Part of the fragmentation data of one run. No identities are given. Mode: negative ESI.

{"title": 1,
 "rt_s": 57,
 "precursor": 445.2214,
 "peak_list": {"59.014": 4, "71.013": 6, "78.918": 21, "80.916": 2, "93.033": 2, "129.052": 37, "151.034": 4, "169.056": 2, "182.815": 2, "220.150": 28, "221.154": 79, "222.163": 2, "231.176": 4, "236.103": 100, "237.104": 5, "243.140": 4, "258.098": 2, "275.173": 6, "293.175": 17, "314.981": 2, "372.190": 5, "445.219": 26}}

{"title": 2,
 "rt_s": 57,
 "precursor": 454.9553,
 "peak_list": {"236.101": 3, "351.038": 3, "353.050": 100, "354.048": 8, "375.031": 12}}

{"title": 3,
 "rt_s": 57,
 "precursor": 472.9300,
 "peak_list": {"165.897": 3, "182.827": 2, "353.044": 100, "354.048": 11, "355.051": 3, "371.058": 21, "372.058": 3, "375.037": 3, "390.994": 5}}

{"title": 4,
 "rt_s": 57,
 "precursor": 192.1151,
 "peak_list": {"42.002": 14, "61.986": 14, "71.992": 77, "74.006": 100, "91.058": 14, "99.917": 14, "99.926": 41, "99.986": 14, "148.050": 28, "177.078": 14, "177.100": 14, "178.842": 14}}

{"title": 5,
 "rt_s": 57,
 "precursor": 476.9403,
 "peak_list": {"79.957": 7, "96.959": 7, "129.059": 14, "220.144": 7, "221.154": 14, "236.099": 14, "271.227": 7, "287.065": 14, "349.933": 7, "351.030": 100, "351.172": 7, "351.201": 7, "352.034": 7, "352.050": 14, "353.047": 7, "373.069": 14, "375.029": 67, "376.011": 7, "376.028": 7}}

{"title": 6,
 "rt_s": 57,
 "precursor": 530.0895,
 "peak_list": {"78.919": 50, "129.059": 100, "351.030": 50, "352.042": 50, "354.059": 50, "375.020": 50, "375.053": 100, "486.089": 100, "487.078": 50}}

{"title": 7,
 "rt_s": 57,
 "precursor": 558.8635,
 "peak_list": {"78.915": 5, "129.047": 5, "165.890": 5, "182.815": 10, "351.017": 5, "353.044": 100, "354.051": 15, "355.059": 15, "356.032": 5, "375.015": 20, "454.934": 5, "454.955": 20, "456.953": 20}}

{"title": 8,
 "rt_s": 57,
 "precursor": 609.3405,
 "peak_list": {"71.014": 12, "163.886": 12, "182.821": 12, "221.150": 12, "236.099": 25, "293.168": 12, "293.182": 12, "353.050": 62, "353.063": 25, "375.009": 12, "375.023": 25, "537.307": 12, "609.346": 100}}

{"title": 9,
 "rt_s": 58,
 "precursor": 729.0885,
 "peak_list": {"353.042": 100, "354.054": 13, "375.026": 9, "609.335": 5, "609.360": 2, "729.089": 54}}

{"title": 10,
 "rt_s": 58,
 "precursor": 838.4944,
 "peak_list": {"78.919": 15, "255.236": 7, "281.236": 7, "353.042": 100, "354.056": 15, "375.020": 7, "729.009": 7, "729.077": 56, "729.480": 7, "730.079": 7, "730.102": 7, "742.199": 7, "742.532": 37, "743.520": 15, "744.517": 22, "744.570": 65, "745.556": 15}}

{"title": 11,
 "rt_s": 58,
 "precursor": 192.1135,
 "peak_list": {"41.999": 13, "71.992": 40, "74.010": 100, "117.034": 13, "148.050": 13, "162.065": 13, "177.089": 13}}

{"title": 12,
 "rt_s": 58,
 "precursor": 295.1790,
 "peak_list": {"59.013": 13, "78.919": 25, "80.920": 25, "80.964": 13, "96.958": 25, "119.049": 13, "121.027": 13, "129.060": 25, "150.059": 13, "153.072": 13, "167.063": 13, "194.122": 13, "198.067": 50, "198.079": 13, "220.146": 50, "221.148": 50, "222.152": 87, "223.157": 100, "236.114": 13, "237.100": 25, "238.107": 63, "241.063": 13}}

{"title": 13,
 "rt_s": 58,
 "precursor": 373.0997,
 "peak_list": {"59.013": 5, "78.920": 100, "93.034": 4, "94.039": 4, "96.959": 4, "156.993": 4, "158.990": 4, "221.163": 7, "236.097": 4}}

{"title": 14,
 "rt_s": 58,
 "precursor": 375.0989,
 "peak_list": {"59.014": 4, "78.919": 12, "80.915": 100, "220.138": 3, "220.148": 9, "221.156": 15, "236.106": 27, "243.081": 4, "271.070": 9, "271.086": 7, "373.050": 3}}

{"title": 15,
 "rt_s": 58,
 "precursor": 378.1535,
 "peak_list": {"61.987": 78, "78.918": 37, "80.915": 49, "93.033": 24, "96.963": 24, "182.821": 12, "220.142": 37, "221.152": 100, "236.106": 98, "243.083": 12, "271.081": 37, "275.159": 12, "277.010": 24, "293.170": 12, "298.138": 12, "298.237": 12, "298.995": 37, "311.073": 12, "375.034": 98, "375.241": 12}}

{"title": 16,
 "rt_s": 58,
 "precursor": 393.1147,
 "peak_list": {"59.013": 9, "78.916": 4, "96.956": 4, "129.054": 9, "192.041": 4, "192.056": 4, "194.042": 4, "198.069": 13, "221.148": 9, "236.101": 13, "241.069": 100, "242.069": 4, "243.081": 4, "257.155": 4, "263.049": 4, "313.241": 9, "375.018": 13}}

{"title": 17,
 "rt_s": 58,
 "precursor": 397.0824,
 "peak_list": {"59.014": 40, "61.988": 20, "71.013": 20, "80.915": 60, "96.961": 20, "120.902": 20, "129.055": 60, "136.876": 20, "180.832": 20, "220.134": 20, "220.146": 40, "221.156": 100, "231.170": 20, "236.106": 80, "238.103": 20, "241.067": 40, "241.076": 20, "275.161": 40, "277.010": 20, "293.163": 40, "315.188": 20, "324.043": 20}}

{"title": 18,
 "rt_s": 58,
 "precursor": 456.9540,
 "peak_list": {"353.047": 100, "354.051": 8, "355.041": 8, "375.029": 14, "377.028": 2}}

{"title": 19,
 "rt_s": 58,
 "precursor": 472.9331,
 "peak_list": {"165.897": 2, "182.829": 2, "236.101": 2, "353.047": 100, "354.051": 6, "355.035": 4, "355.056": 6, "356.066": 2, "371.053": 20, "375.023": 4, "390.999": 4, "392.994": 2}}

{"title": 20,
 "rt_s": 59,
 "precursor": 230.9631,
 "peak_list": {"78.920": 100, "79.957": 7, "80.917": 7, "96.955": 7, "101.909": 7, "102.917": 14, "129.059": 7, "151.036": 7}}

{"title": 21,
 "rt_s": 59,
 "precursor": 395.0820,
 "peak_list": {"59.013": 16, "78.916": 100, "80.914": 16, "80.967": 16, "172.916": 16, "184.818": 16, "220.140": 16, "221.150": 65, "236.106": 81, "242.069": 16, "243.050": 16, "259.112": 16, "277.006": 16, "293.156": 16, "322.038": 16, "377.078": 16}}

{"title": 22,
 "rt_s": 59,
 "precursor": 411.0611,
 "peak_list": {"59.013": 4, "78.915": 4, "80.919": 11, "80.926": 4, "96.956": 4, "116.929": 7, "129.051": 4, "182.821": 4, "218.091": 4, "220.136": 4, "221.148": 7, "236.095": 7, "271.070": 4, "333.285": 4, "353.039": 89, "354.051": 4, "375.031": 100, "376.025": 11, "376.041": 7, "395.214": 4}}

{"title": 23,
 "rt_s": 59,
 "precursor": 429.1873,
 "peak_list": {"78.920": 50, "80.915": 50, "116.931": 25, "127.117": 25, "129.060": 100, "151.036": 25, "182.815": 25, "195.049": 25, "220.146": 50, "277.001": 25, "277.146": 75, "299.004": 75, "333.285": 25, "353.044": 75, "354.046": 25, "355.043": 25, "355.160": 25, "371.061": 100, "375.029": 75, "375.050": 25, "377.277": 25, "390.994": 25}}

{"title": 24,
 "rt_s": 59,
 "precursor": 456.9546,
 "peak_list": {"353.047": 100, "354.051": 5, "355.056": 9, "375.037": 12}}

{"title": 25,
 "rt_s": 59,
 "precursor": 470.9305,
 "peak_list": {"182.825": 2, "351.017": 2, "353.050": 100, "354.048": 6, "355.051": 5, "375.026": 6, "390.994": 4, "391.019": 2}}

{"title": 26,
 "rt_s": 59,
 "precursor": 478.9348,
 "peak_list": {"61.987": 7, "78.914": 7, "80.917": 15, "160.849": 7, "163.900": 7, "182.823": 7, "277.020": 7, "353.050": 65, "354.035": 7, "354.062": 15, "375.026": 100}}

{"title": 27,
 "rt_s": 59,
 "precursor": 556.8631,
 "peak_list": {"78.914": 10, "129.055": 10, "180.828": 20, "182.825": 10, "241.074": 39, "351.017": 10, "353.039": 100, "353.071": 20, "354.054": 39, "375.029": 29, "376.025": 10, "454.937": 20, "454.946": 29, "454.976": 10}}

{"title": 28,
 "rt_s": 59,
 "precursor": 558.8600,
 "peak_list": {"180.828": 13, "182.817": 20, "241.065": 7, "351.025": 7, "353.044": 100, "354.051": 13, "355.043": 13, "355.056": 7, "375.034": 41, "376.039": 7, "391.002": 7, "454.949": 13, "456.944": 26, "557.333": 7}}

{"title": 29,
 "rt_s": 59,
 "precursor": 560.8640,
 "peak_list": {"78.915": 5, "129.052": 5, "184.825": 11, "351.939": 5, "353.044": 100, "353.076": 5, "354.048": 11, "355.056": 11, "375.015": 16, "375.034": 32, "454.931": 5, "456.956": 11, "457.233": 5}}

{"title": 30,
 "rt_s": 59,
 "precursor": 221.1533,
 "peak_list": {"59.016": 6, "61.986": 3, "77.045": 6, "78.920": 3, "80.915": 6, "94.980": 6, "97.930": 3, "99.926": 3, "116.931": 3, "130.981": 6, "148.995": 12, "149.060": 12, "149.098": 3, "164.091": 9, "205.120": 9, "206.125": 15, "221.156": 100}}

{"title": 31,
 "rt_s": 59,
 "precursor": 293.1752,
 "peak_list": {"71.013": 2, "192.115": 9, "218.093": 3, "220.148": 45, "221.154": 100, "236.103": 33}}

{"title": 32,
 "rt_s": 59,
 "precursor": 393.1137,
 "peak_list": {"59.011": 9, "74.006": 9, "78.914": 3, "80.916": 6, "96.958": 6, "115.039": 3, "129.051": 6, "129.057": 6, "171.944": 3, "182.825": 6, "192.047": 6, "198.057": 6, "198.069": 14, "220.138": 9, "221.150": 12, "222.159": 9, "223.157": 6, "223.169": 6, "238.116": 9, "241.069": 100, "271.079": 6, "375.026": 6}}

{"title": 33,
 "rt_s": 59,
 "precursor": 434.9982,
 "peak_list": {"59.015": 5, "61.985": 5, "74.005": 14, "78.920": 46, "80.919": 26, "129.057": 19, "160.836": 14, "160.847": 14, "162.839": 9, "192.049": 39, "241.074": 19, "283.261": 5, "293.962": 5, "351.030": 9, "353.052": 5, "375.031": 100, "375.235": 5, "376.031": 9, "377.034": 5, "393.002": 5}}

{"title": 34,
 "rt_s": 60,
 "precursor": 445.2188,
 "peak_list": {"59.011": 2, "71.015": 5, "78.920": 12, "80.916": 2, "129.027": 2, "129.054": 48, "151.036": 4, "169.047": 2, "220.146": 26, "221.154": 82, "222.161": 3, "223.060": 3, "231.172": 3, "236.103": 100, "237.111": 8, "243.135": 2, "275.166": 7, "287.139": 2, "293.177": 14, "372.174": 3, "427.216": 3, "445.213": 13}}

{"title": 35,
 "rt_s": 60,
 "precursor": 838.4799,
 "peak_list": {"78.915": 9, "80.916": 9, "129.055": 28, "220.140": 28, "221.148": 100, "223.045": 9, "236.103": 72, "275.159": 9, "281.092": 9, "293.170": 18, "372.185": 9, "445.187": 9, "445.207": 28, "445.225": 9, "742.486": 9, "742.543": 28, "743.516": 9, "744.543": 74, "838.477": 37}}

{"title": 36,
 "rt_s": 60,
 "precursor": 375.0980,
 "peak_list": {"59.015": 4, "78.915": 7, "80.915": 100, "99.923": 3, "220.144": 4, "221.152": 7, "236.103": 7, "243.085": 4, "271.081": 14, "311.066": 3}}

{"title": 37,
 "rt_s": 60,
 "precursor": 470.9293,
 "peak_list": {"78.919": 3, "80.915": 14, "163.898": 5, "221.157": 5, "236.101": 3, "271.072": 3, "353.045": 100, "354.051": 5, "375.037": 20, "390.999": 6, "391.027": 3}}

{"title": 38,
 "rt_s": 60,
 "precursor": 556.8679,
 "peak_list": {"129.055": 4, "180.834": 12, "221.148": 4, "241.069": 8, "241.087": 4, "263.047": 4, "351.022": 4, "352.042": 8, "353.047": 100, "354.059": 12, "375.039": 12, "376.055": 4, "454.952": 21, "454.973": 4}}

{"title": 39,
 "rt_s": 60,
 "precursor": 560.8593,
 "peak_list": {"129.054": 7, "182.825": 7, "184.823": 13, "241.069": 13, "353.021": 13, "353.052": 100, "354.043": 13, "355.038": 13, "355.857": 7, "375.029": 33, "456.912": 7, "456.957": 26, "457.846": 7}}

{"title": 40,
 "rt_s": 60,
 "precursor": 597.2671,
 "peak_list": {"80.919": 67, "129.049": 33, "236.101": 33, "281.104": 100, "315.156": 33, "353.047": 67, "375.010": 67, "375.037": 67, "445.196": 67, "445.228": 100, "446.201": 33, "446.222": 33, "456.933": 33}}

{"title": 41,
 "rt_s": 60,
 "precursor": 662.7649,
 "peak_list": {"78.919": 12, "182.819": 12, "353.045": 100, "375.001": 12, "375.029": 50, "445.211": 25, "445.219": 12, "454.943": 25, "456.957": 38}}

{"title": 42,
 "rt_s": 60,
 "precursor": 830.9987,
 "peak_list": {"129.057": 33, "353.034": 33, "353.047": 67, "375.020": 33, "454.940": 33, "456.954": 33, "527.074": 33, "687.527": 33, "687.564": 33, "729.093": 100, "729.108": 33, "751.068": 67}}

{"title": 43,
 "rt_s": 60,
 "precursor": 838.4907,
 "peak_list": {"78.914": 12, "353.050": 12, "742.521": 23, "742.547": 23, "743.532": 12, "744.501": 12, "744.547": 100, "744.570": 46, "745.560": 12, "830.582": 12, "831.465": 12, "831.639": 12}}

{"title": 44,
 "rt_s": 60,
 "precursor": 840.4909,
 "peak_list": {"78.916": 12, "80.917": 18, "281.234": 6, "281.252": 18, "353.045": 6, "687.542": 6, "742.505": 6, "744.551": 100, "744.609": 6, "745.514": 6, "745.572": 18, "746.550": 24, "766.519": 12, "766.547": 12, "838.477": 18, "838.497": 6, "840.480": 24}}

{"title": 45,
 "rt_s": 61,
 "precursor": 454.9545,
 "peak_list": {"353.047": 100, "354.046": 8, "375.029": 12}}

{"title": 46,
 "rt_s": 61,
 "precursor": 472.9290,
 "peak_list": {"353.047": 100, "354.054": 10, "355.057": 7, "371.055": 24, "375.023": 3, "390.999": 5}}

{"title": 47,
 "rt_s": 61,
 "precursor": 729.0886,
 "peak_list": {"353.050": 100, "354.046": 7, "375.031": 14, "729.085": 57}}

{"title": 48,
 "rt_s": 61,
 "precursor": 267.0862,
 "peak_list": {"59.012": 14, "59.017": 7, "61.987": 14, "78.919": 21, "79.958": 7, "80.920": 27, "80.964": 7, "93.031": 7, "96.962": 14, "97.931": 7, "98.952": 14, "98.959": 14, "114.933": 7, "115.039": 100, "119.054": 14, "120.052": 7, "129.057": 58, "137.023": 14, "151.041": 27, "163.889": 7, "165.055": 14, "171.097": 7}}

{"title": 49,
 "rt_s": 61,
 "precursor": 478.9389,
 "peak_list": {"78.916": 7, "80.919": 10, "115.039": 3, "129.057": 28, "182.823": 3, "220.140": 3, "353.044": 25, "353.062": 3, "354.032": 3, "354.059": 14, "375.031": 100, "376.022": 7, "376.041": 10, "377.025": 10, "377.044": 7, "378.033": 3}}

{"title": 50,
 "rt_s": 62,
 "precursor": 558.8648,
 "peak_list": {"129.054": 2, "182.819": 10, "281.092": 2, "351.936": 2, "353.052": 100, "354.051": 7, "355.045": 5, "355.069": 4, "375.031": 27, "376.030": 2, "377.047": 2, "391.010": 2, "454.955": 16, "456.965": 9}}

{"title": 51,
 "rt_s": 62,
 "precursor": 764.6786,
 "peak_list": {"61.993": 17, "163.891": 6, "180.814": 6, "182.827": 17, "184.817": 11, "303.220": 17, "353.047": 100, "354.048": 11, "355.051": 11, "375.020": 17, "454.958": 86, "456.962": 37, "457.966": 11, "476.946": 17, "478.934": 22, "558.879": 11, "580.828": 17, "687.534": 11, "690.492": 17, "690.510": 17, "690.543": 17, "714.501": 11}}

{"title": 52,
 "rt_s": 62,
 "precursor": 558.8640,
 "peak_list": {"129.054": 6, "182.827": 21, "353.047": 100, "354.045": 7, "355.048": 4, "375.028": 40, "376.041": 4, "454.961": 12, "456.962": 14}}

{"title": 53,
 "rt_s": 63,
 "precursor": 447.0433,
 "peak_list": {"59.011": 7, "61.991": 7, "78.915": 15, "80.915": 100, "114.039": 7, "129.055": 15, "169.100": 7, "180.832": 7, "182.827": 15, "221.148": 7, "222.152": 15, "223.152": 7, "223.167": 15, "236.110": 7, "237.113": 7, "238.102": 7, "255.119": 7, "287.134": 15, "346.182": 7, "353.039": 7, "388.059": 7}}

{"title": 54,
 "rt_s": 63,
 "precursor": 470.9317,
 "peak_list": {"351.040": 2, "353.044": 100, "354.051": 5, "369.041": 2, "391.005": 8}}

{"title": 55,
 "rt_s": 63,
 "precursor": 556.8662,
 "peak_list": {"80.914": 3, "178.840": 5, "180.828": 13, "192.043": 3, "241.069": 5, "351.022": 3, "351.075": 3, "353.049": 100, "354.061": 18, "354.077": 3, "374.990": 3, "375.036": 26, "376.030": 5, "390.991": 3, "452.952": 3, "454.958": 24, "455.944": 3}}

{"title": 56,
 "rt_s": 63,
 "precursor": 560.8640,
 "peak_list": {"78.918": 2, "80.909": 2, "129.050": 2, "182.827": 7, "184.821": 9, "241.080": 5, "353.049": 100, "354.051": 7, "355.048": 12, "355.075": 2, "375.031": 17, "377.025": 2, "456.941": 9, "456.950": 9, "457.936": 2, "458.941": 5, "458.953": 2}}

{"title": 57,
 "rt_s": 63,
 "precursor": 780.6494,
 "peak_list": {"80.917": 11, "182.815": 11, "184.829": 11, "284.734": 11, "353.041": 44, "354.051": 22, "375.028": 33, "454.961": 100, "456.953": 56, "457.951": 11, "458.941": 11, "458.959": 22, "472.968": 22, "476.928": 11, "478.921": 11, "580.835": 22, "685.557": 11, "686.528": 11, "687.538": 33, "730.515": 11, "730.553": 11}}

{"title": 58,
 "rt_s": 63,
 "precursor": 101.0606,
 "peak_list": {"99.926": 100}}

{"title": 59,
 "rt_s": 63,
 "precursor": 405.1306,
 "peak_list": {"78.918": 67, "79.952": 33, "80.914": 100, "80.967": 33, "129.049": 33, "160.842": 33, "209.095": 33, "209.152": 33, "305.220": 33, "343.031": 33, "405.131": 100}}

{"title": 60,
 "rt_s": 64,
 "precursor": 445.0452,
 "peak_list": {"71.014": 5, "78.918": 48, "80.916": 8, "96.956": 3, "129.055": 63, "130.058": 3, "137.053": 3, "149.055": 3, "151.034": 3, "152.041": 5, "165.888": 3, "169.045": 5, "192.048": 5, "220.152": 26, "221.152": 100, "236.107": 88, "275.163": 8, "287.141": 10, "293.172": 20, "372.195": 8, "373.185": 5, "405.145": 5}}

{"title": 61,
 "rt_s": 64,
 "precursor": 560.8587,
 "peak_list": {"59.014": 5, "78.916": 5, "80.920": 5, "129.058": 5, "182.827": 11, "184.814": 45, "220.144": 16, "220.161": 5, "221.154": 27, "236.090": 11, "236.110": 27, "293.189": 5, "353.044": 100, "354.048": 5, "355.043": 16, "371.063": 5, "373.199": 5, "375.023": 42, "377.036": 11, "390.999": 5, "445.225": 11, "456.953": 27}}

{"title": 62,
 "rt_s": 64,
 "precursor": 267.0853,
 "peak_list": {"59.016": 40, "78.915": 20, "80.914": 20, "96.959": 40, "98.955": 20, "114.930": 20, "115.042": 80, "119.049": 40, "129.057": 100}}

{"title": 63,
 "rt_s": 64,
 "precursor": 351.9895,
 "peak_list": {"61.986": 2, "65.041": 5, "78.916": 2, "79.958": 33, "80.965": 16, "93.033": 100, "96.960": 5, "115.037": 5, "167.047": 5, "181.068": 7, "195.045": 27, "197.066": 7, "243.076": 5, "261.084": 5, "271.076": 7, "272.084": 7, "273.091": 26, "273.114": 5, "288.078": 7, "289.085": 12, "311.038": 5, "325.048": 5}}

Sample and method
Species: Homo sapiens
Acquired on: ABI Sciex 6600 TripleTOF
Preparation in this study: Cells washed with PBS, extracted with cold methanol/acetonitrile (1:1), dried, redissolved in acetonitrile/water; HILIC (BEH Amide) with ammonium acetate/hydroxide and acetonitrile gradient; AB Sciex 6600 TripleTOF, positive and negative modes.
Genotype: circLARP2 knockout
Strain: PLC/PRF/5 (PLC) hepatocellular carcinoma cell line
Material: Cultured cells
Sample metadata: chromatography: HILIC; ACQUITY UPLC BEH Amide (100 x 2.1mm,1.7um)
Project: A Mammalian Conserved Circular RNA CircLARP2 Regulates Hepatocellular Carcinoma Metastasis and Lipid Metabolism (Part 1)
